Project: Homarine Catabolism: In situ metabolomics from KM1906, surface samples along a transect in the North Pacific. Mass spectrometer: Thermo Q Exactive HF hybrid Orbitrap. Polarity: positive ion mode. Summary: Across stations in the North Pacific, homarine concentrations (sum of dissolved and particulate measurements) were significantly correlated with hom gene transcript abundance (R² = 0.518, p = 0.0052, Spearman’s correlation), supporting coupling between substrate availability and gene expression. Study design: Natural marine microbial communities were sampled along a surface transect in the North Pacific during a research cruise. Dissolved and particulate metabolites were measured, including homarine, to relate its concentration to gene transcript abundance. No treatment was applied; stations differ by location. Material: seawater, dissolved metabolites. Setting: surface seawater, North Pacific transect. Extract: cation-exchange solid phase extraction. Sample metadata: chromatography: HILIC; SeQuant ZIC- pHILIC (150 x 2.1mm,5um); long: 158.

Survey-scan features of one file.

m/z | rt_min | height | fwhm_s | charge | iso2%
322.847 | 2.56 | 1.8e4 | 7 | - | -
394.353 | 2.56 | 1.8e4 | 19 | - | -
158.097 | 2.56 | 1.8e4 | 30 | - | -
359.966 | 2.56 | 1.8e4 | 22 | - | -
558.891 | 2.56 | 1.5e4 | 8 | - | -
162.033 | 2.58 | 3.4e4 | 13 | - | -
121.040 | 2.58 | 2.2e4 | 20 | - | -
386.977 | 2.58 | 1.9e4 | 22 | - | -
147.063 | 2.58 | 1.5e4 | 12 | - | -
123.056 | 2.59 | 3.7e4 | 16 | - | -
406.037 | 2.59 | 3.2e4 | 13 | - | -
150.091 | 2.59 | 1.6e4 | 29 | - | -
192.096 | 2.61 | 5.1e4 | 52 | - | -
429.113 | 2.61 | 1.8e4 | 13 | - | -
127.112 | 2.61 | 1.6e4 | 7 | - | -
113.060 | 2.62 | 2.2e4 | 16 | - | -
184.061 | 2.62 | 1.8e4 | 28 | - | -
162.009 | 2.62 | 1.6e4 | 15 | - | -
414.063 | 2.64 | 3.0e4 | 16 | - | -
130.065 | 2.64 | 2.2e4 | 137 | - | -
95.019 | 2.64 | 1.9e4 | 21 | - | -
204.123 | 2.64 | 1.8e4 | 5 | - | -
227.201 | 2.64 | 1.5e4 | 9 | - | -
84.056 | 2.65 | 4.3e4 | 24 | - | -
358.235 | 2.65 | 2.3e4 | 59 | - | -
218.211 | 2.65 | 1.8e4 | 15 | - | -
521.359 | 2.65 | 1.6e4 | 6 | - | -
138.055 | 2.67 | 6.7e4 | 110 | - | -
202.107 | 2.67 | 2.2e4 | 34 | - | -
249.185 | 2.67 | 1.8e4 | 20 | - | -
428.276 | 2.67 | 1.5e4 | 6 | - | -
315.191 | 2.69 | 5.8e4 | 51 | - | -
99.092 | 2.69 | 4.0e4 | 50 | - | -
193.102 | 2.69 | 1.8e4 | 34 | - | -
212.165 | 2.69 | 1.6e4 | 10 | - | -
141.983 | 2.69 | 1.5e4 | 15 | - | -
66.035 | 2.72 | 2.6e4 | 188 | - | -
124.097 | 2.73 | 4.7e4 | 17 | - | -
157.170 | 2.73 | 2.6e4 | 50 | - | -
208.170 | 2.73 | 2.1e4 | 162 | - | -
